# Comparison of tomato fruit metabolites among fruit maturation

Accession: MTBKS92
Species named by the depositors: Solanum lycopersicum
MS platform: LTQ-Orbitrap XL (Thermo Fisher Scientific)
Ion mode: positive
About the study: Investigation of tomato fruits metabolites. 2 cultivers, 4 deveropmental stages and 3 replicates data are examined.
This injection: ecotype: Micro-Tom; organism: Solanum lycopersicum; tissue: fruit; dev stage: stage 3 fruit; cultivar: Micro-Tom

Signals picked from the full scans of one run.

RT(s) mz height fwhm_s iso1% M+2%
614 483.244 5.2e4 12 36 -
614 333.191 4.2e4 13 - -
614 171.138 3.6e4 12 - -
617 510.182 8.5e4 12 - -
617 448.181 5.2e4 13 - -
619 406.164 7.3e4 48 - -
619 353.087 3.7e4 20 - -
620 180.087 2.1e5 9 - -
620 204.087 1.2e5 8 - -
620 588.077 7.7e4 9 - -
620 254.102 6.1e4 9 - -
620 166.086 5.8e4 9 - -
620 559.124 5.7e4 9 - -
620 282.021 5.0e4 158 - -
620 223.118 4.5e4 8 - -
620 287.060 4.1e4 7 - -
622 109.028 6.6e4 10 - -
622 181.050 6.0e4 27 - -
622 464.107 5.8e4 10 - -
622 355.068 5.6e4 17 - -
622 237.087 5.1e4 9 - -
622 198.851 3.8e4 12 - -
623 131.086 7.4e4 15 - -
623 425.066 5.6e4 27 - -
623 536.197 4.1e4 17 - -
623 327.348 4.0e4 9 - -
625 760.302 1.3e5 11 51 -
625 454.019 1.2e5 27 - -
625 163.036 8.1e4 7 - -
625 145.028 5.6e4 9 - -
625 226.547 3.6e4 23 - -
626 762.109 8.8e4 19 47 -
626 434.238 7.9e4 24 17 -
626 238.055 6.7e4 16 - -
626 217.542 5.4e4 16 - -
626 356.114 5.0e4 16 - -
626 191.107 4.5e4 20 - -
626 198.855 4.4e4 24 - -
626 366.087 3.9e4 14 - -
627 731.180 1.9e5 16 34 11
627 753.162 1.7e5 16 35 -
627 728.171 1.5e5 13 76 -
627 382.062 1.5e5 13 36 -
627 551.123 1.4e5 17 69 -
627 374.076 1.3e5 14 35 -
627 225.528 1.1e5 19 17 -
627 963.376 1.1e5 22 59 18
627 1087.251 8.6e4 14 49 23
627 1116.204 8.0e4 16 67 40
627 389.181 6.7e4 19 19 -
627 736.157 6.6e4 13 60 -
627 566.281 5.9e4 11 32 -
627 387.201 4.2e4 14 - -
627 165.043 3.8e4 17 - -
629 400.160 2.8e5 16 20 -
629 549.254 1.3e5 11 25 -
629 419.073 8.3e4 26 - -
629 163.043 6.1e4 17 - -
629 733.156 4.6e4 16 - -
629 532.250 3.8e4 11 - -
630 559.109 2.5e5 14 66 -
630 355.118 1.7e5 14 - -
630 377.084 1.6e5 25 - -
630 355.122 1.1e5 11 17 -
630 355.084 1.1e5 22 - -
630 543.135 8.3e4 13 59 -
630 355.130 7.5e4 21 23 -
630 393.058 6.6e4 22 - -
630 355.144 5.9e4 13 - -
630 355.059 4.8e4 11 - -
630 163.045 4.4e4 13 - -
630 355.148 4.0e4 19 - -
630 337.092 3.5e4 17 - -
632 238.071 7.8e4 7 - -
632 355.053 5.3e4 16 - -
632 198.858 5.2e4 17 - -
632 355.154 5.1e4 11 - -
633 355.091 2.3e5 19 14 -
633 204.087 1.2e5 8 - -
633 325.113 4.7e4 10 - -
634 774.282 1.7e5 11 35 -
634 355.086 1.4e5 8 - -
634 494.187 8.7e4 14 25 -
634 588.077 7.2e4 7 - -
634 327.350 4.4e4 8 - -
634 246.041 3.7e4 25 - -
636 295.102 1.4e5 21 - -
636 455.027 9.2e4 30 - -
636 382.207 5.9e4 10 - -
636 373.113 5.2e4 10 - -
636 274.201 4.9e4 20 - -
636 185.117 4.9e4 14 - -
636 390.139 4.5e4 13 - -
636 471.071 4.1e4 23 - -
636 808.360 4.0e4 11 45 -
637 1014.367 7.9e4 7 40 -
637 822.339 6.7e4 9 44 -
637 448.218 6.1e4 13 - -
637 439.055 5.0e4 28 - -
639 276.181 1.6e5 13 16 -
640 806.308 1.4e5 10 35 -
640 508.202 1.4e5 12 27 -
640 218.102 5.3e4 13 - -
640 725.313 5.0e4 9 - -
642 340.160 2.5e5 20 13 -
642 177.055 7.7e4 12 - -
642 360.129 4.5e4 11 - -
642 565.291 4.1e4 11 49 -
642 578.258 3.9e4 16 - -
642 160.133 3.7e4 6 - -
643 130.050 2.8e5 9 - -
643 194.081 2.6e5 9 - -
643 248.113 5.5e4 9 - -
643 161.044 4.1e4 9 - -
645 237.087 6.8e4 8 - -
646 852.313 1.5e5 10 42 -
646 522.218 8.5e4 12 25 -
646 241.107 7.7e4 15 - -
646 344.170 6.8e4 13 - -
646 434.202 4.8e4 20 - -
648 295.165 2.7e5 13 16 -
652 177.112 2.5e5 14 7 -
652 568.260 1.8e5 17 23 -
652 457.112 9.3e4 14 15 -
652 376.160 5.9e4 10 - -
652 400.218 4.9e4 23 - -
653 159.102 1.1e5 16 - -
653 199.180 5.3e4 51 - -
653 822.303 4.9e4 15 34 -
653 773.214 4.1e4 11 - -
653 375.126 4.0e4 16 - -
653 198.860 3.5e4 17 - -
655 381.035 9.7e4 1222 - -
655 325.113 3.9e4 11 - -
657 194.081 2.9e5 10 - -
657 230.102 2.6e5 10 - -
657 180.087 2.4e5 10 6 9
657 198.097 2.3e5 10 - -
657 163.060 2.2e5 10 8 -
657 204.087 1.2e5 10 - -
657 254.102 7.5e4 10 - -
657 237.087 7.4e4 10 - -
657 166.086 6.9e4 10 - -
657 248.113 6.8e4 10 - -
657 238.071 6.3e4 10 - -
657 434.238 5.7e4 19 20 -
657 223.118 5.1e4 10 - -
657 251.034 4.6e4 10 - -
657 161.044 4.3e4 10 - -
659 157.086 1.0e5 16 - -
659 359.131 6.3e4 13 - -
659 382.207 5.9e4 14 - -
659 198.859 3.6e4 15 - -
660 175.097 3.2e5 13 9 -
660 387.201 7.7e4 13 23 -
660 337.149 5.9e4 11 - -
660 361.107 3.5e4 9 - -
662 549.254 1.2e5 13 24 -
662 318.227 3.9e4 16 - -
664 380.191 5.7e4 16 - -
666 374.144 2.1e5 15 17 -
668 194.081 2.9e5 11 - -
668 130.050 2.5e5 8 - -
668 198.097 2.4e5 9 - -
668 163.060 2.2e5 9 - -
668 204.087 1.2e5 9 - -
668 254.102 7.4e4 11 - -
668 385.092 4.9e4 7 - -
668 282.097 3.5e4 17 - -
670 207.065 7.1e4 11 - -
670 409.110 5.1e4 9 - -
670 280.995 4.5e4 23 - -
671 225.076 3.2e5 13 14 -
671 502.239 1.5e5 13 27 -
671 387.128 5.5e4 13 28 -
673 201.008 1.6e5 419 - -
673 158.003 1.5e5 605 - -
673 141.959 9.5e4 418 - -
675 276.217 1.9e5 15 13 -
675 125.986 5.4e4 26 - -
675 406.243 4.8e4 13 - -
675 179.070 4.7e4 15 - -
675 124.015 4.1e4 16 - -
679 277.166 9.0e4 12 - -
679 362.181 8.3e4 12 - -
679 456.136 5.0e4 15 - -
679 407.690 3.5e4 11 - -
681 194.081 2.9e5 10 - -
681 198.097 2.3e5 10 - -
681 204.087 1.1e5 10 - -
681 254.102 7.7e4 10 - -
681 248.113 6.6e4 10 - -
681 237.087 6.5e4 10 - -
681 238.071 6.4e4 10 - -
683 230.102 2.9e5 8 11 -
683 163.060 2.1e5 11 - -
683 130.526 4.7e4 8 - -
683 325.113 4.3e4 8 - -
685 276.180 1.5e5 15 15 -
685 390.741 7.6e4 8 49 -
685 177.666 7.0e4 11 30 -
685 133.101 3.6e4 17 - -
687 129.139 2.0e5 15 6 -
687 279.243 5.9e4 15 - -
688 597.181 2.4e5 14 26 7
688 556.148 1.4e5 13 24 -
688 112.112 5.1e4 15 - -
688 415.123 3.7e4 11 - -
689 374.144 3.0e5 14 19 -
689 442.192 1.6e5 12 15 -
689 822.303 1.5e5 11 38 -
689 407.155 1.1e5 12 19 -
691 394.243 9.3e4 11 17 -
691 187.133 8.6e4 10 - -
691 384.223 4.7e4 8 - -
691 327.332 3.8e4 8 - -
692 367.196 7.8e4 11 - -
692 379.100 6.5e4 17 19 -
692 371.254 4.3e4 11 - -
693 130.050 2.3e5 12 - -
693 204.087 1.2e5 10 - -
693 389.155 1.1e5 15 21 -
693 166.086 9.5e4 12 - -
693 238.071 7.4e4 10 - -
693 237.087 6.3e4 10 - -
693 248.113 6.2e4 10 - -
695 230.102 2.9e5 10 11 -
695 254.102 8.2e4 10 - -
695 476.140 8.1e4 22 - -
695 161.044 4.2e4 14 - -
695 409.183 4.2e4 16 - -
696 198.097 2.2e5 10 - -
696 180.087 2.2e5 10 - -
696 163.060 2.1e5 10 7 -
696 422.202 5.3e4 12 - -
696 210.076 5.2e4 15 - -
698 353.171 1.1e5 11 - -
698 442.228 4.7e4 11 - -
698 905.256 3.6e4 11 64 -
700 506.187 7.3e4 14 30 -
701 169.662 2.8e5 15 22 -
701 274.201 2.0e5 15 15 -
701 163.039 1.9e5 15 - -
701 161.149 8.5e4 15 22 -
701 786.412 4.0e4 8 - -
701 792.401 3.5e4 8 - -
703 307.165 2.5e5 13 16 -
703 369.191 1.5e5 12 19 -
703 432.259 1.1e5 15 - -
703 434.238 8.0e4 24 22 -
703 251.149 7.7e4 12 - -
703 383.191 6.6e4 12 - -
703 368.259 5.2e4 13 - -
703 198.855 3.9e4 40 - -
703 442.092 3.7e4 14 - -
703 193.071 3.5e4 12 - -
705 295.102 9.8e4 12 - -
705 788.391 6.7e4 8 - -
705 544.202 4.6e4 12 - -
705 443.100 4.3e4 14 - -
705 794.381 4.1e4 10 - -
705 191.107 3.9e4 12 - -
705 754.313 3.7e4 7 - -
706 187.123 3.2e5 14 15 -
706 198.097 1.7e5 9 - -
706 209.117 9.8e4 15 - -
706 411.162 9.0e4 22 18 -
708 204.087 1.2e5 9 - -
708 237.087 7.7e4 9 - -
710 392.191 8.1e4 12 - -
710 341.138 7.1e4 12 18 -
710 213.112 4.9e4 15 - -
710 170.096 4.8e4 17 - -
712 556.239 1.5e5 12 29 -
713 474.260 7.1e4 12 31 -
713 305.123 4.1e4 12 - -
715 189.127 2.8e5 12 14 -
717 382.207 1.0e5 14 20 -
717 185.117 4.4e4 17 - -
718 232.191 2.5e5 10 15 -
722 276.217 1.5e5 24 12 -
722 627.155 1.1e5 12 22 -
722 454.228 4.7e4 10 - -
722 440.148 4.2e4 12 - -
722 280.995 3.9e4 12 - -
724 180.087 2.1e5 12 - -
724 198.097 2.0e5 12 - -
724 487.192 1.6e5 10 23 -
724 437.202 9.8e4 10 - -
724 325.139 9.4e4 10 10 -
724 504.219 8.1e4 10 - -
724 419.191 3.5e4 18 - -
725 153.127 4.6e4 14 - -
727 388.254 4.1e4 16 - -
731 387.128 1.7e5 13 16 -
731 404.155 1.4e5 14 15 -
731 207.065 9.2e4 14 - -
731 230.175 4.6e4 15 - -
731 596.255 3.9e4 11 - -
731 614.302 3.8e4 11 - -
731 613.170 3.7e4 13 - -
731 626.229 3.6e4 13 - -
733 406.243 9.2e4 13 14 -
733 209.154 5.4e4 11 - -
733 499.144 4.0e4 13 - -
733 524.234 3.8e4 13 - -
735 356.191 8.2e4 13 16 -
735 584.255 6.2e4 11 26 -
735 475.211 3.6e4 22 - -
736 337.187 1.3e5 11 18 -
736 400.218 9.5e4 13 19 -
738 556.148 1.6e5 29 21 -
738 204.087 1.3e5 11 - -
738 320.243 4.5e4 15 - -
738 386.139 3.6e4 11 - -
740 816.350 5.4e4 11 34 -
740 102.055 5.3e4 311 - -
740 223.118 4.5e4 25 - -
746 361.149 1.7e5 11 18 -
746 638.229 1.4e5 13 30 -
746 523.202 5.5e4 13 25 -
747 420.186 1.4e5 12 18 -
747 527.286 7.6e4 12 38 -
747 199.097 4.2e4 16 - -
747 286.111 3.5e4 9 - -
749 274.201 1.1e5 14 13 -
749 340.197 4.1e4 21 - -
751 385.092 4.4e4 111 - -
752 308.173 4.5e4 11 35 -
752 223.118 4.4e4 29 - -
752 128.042 3.9e4 109 - -
752 675.782 3.5e4 11 63 -
754 177.055 5.9e4 15 - -
754 635.248 5.1e4 11 - -
754 889.261 3.8e4 10 47 -
755 163.060 2.1e5 13 - -
755 628.245 7.1e4 10 29 -
755 265.023 3.9e4 31 - -
755 307.170 3.8e4 11 - -
757 384.223 1.4e5 10 13 -
757 205.143 6.0e4 12 - -
757 307.183 4.9e4 10 - -
759 229.143 2.6e5 22 11 -
759 211.133 1.1e5 22 - -
759 382.207 9.1e4 10 - -
759 336.155 7.3e4 10 38 -
759 390.139 7.0e4 14 - -
759 445.134 6.1e4 14 24 -
759 582.276 4.4e4 19 26 -
759 367.196 4.1e4 10 - -
759 203.128 3.8e4 12 - -
761 391.196 7.2e4 20 22 -
761 373.113 7.1e4 14 - -
761 197.081 5.5e4 35 - -
761 326.181 4.8e4 11 - -
761 436.254 3.7e4 28 - -
764 526.249 3.6e4 29 - -
766 476.176 6.7e4 12 - -
766 702.297 5.6e4 12 29 -
766 315.107 3.7e4 14 - -
768 295.102 3.3e5 12 11 -
768 153.055 1.8e5 12 - -
768 469.131 1.5e5 10 17 -
768 442.192 1.2e5 12 22 -
768 492.207 1.1e5 12 23 -
768 285.097 1.1e5 12 - -
768 447.150 7.0e4 10 - -
768 484.200 5.2e4 10 - -
768 128.071 5.0e4 51 - -
768 407.155 4.3e4 12 - -
769 556.148 2.3e5 10 25 -
769 337.176 1.2e5 12 17 -
769 237.087 9.7e4 16 - -
769 161.044 4.7e4 16 - -
769 273.076 4.2e4 7 - -
769 198.849 3.7e4 59 - -
771 206.081 3.6e4 27 - -
773 252.087 1.1e5 14 13 -
773 279.988 3.6e4 33 - -
773 547.199 3.6e4 11 - -
775 195.088 2.8e5 616 - -
775 525.218 1.5e5 13 23 -
775 419.191 8.0e4 13 17 -
775 437.202 7.8e4 11 26 -
775 542.244 7.5e4 13 30 -
775 153.127 6.2e4 18 - -
775 363.165 6.1e4 11 - -
775 512.270 5.1e4 11 - -
775 692.346 4.9e4 11 - -
777 675.319 1.9e5 13 29 -
777 201.112 6.6e4 14 - -
779 428.191 5.9e4 11 - -
780 444.165 1.8e5 11 22 -
780 391.196 5.1e4 15 - -
780 376.233 4.3e4 367 - -
780 300.123 3.6e4 11 - -
782 503.223 4.9e4 11 - -
784 194.081 2.7e5 15 - -
784 198.097 1.7e5 11 - -
784 414.045 3.6e4 38 - -
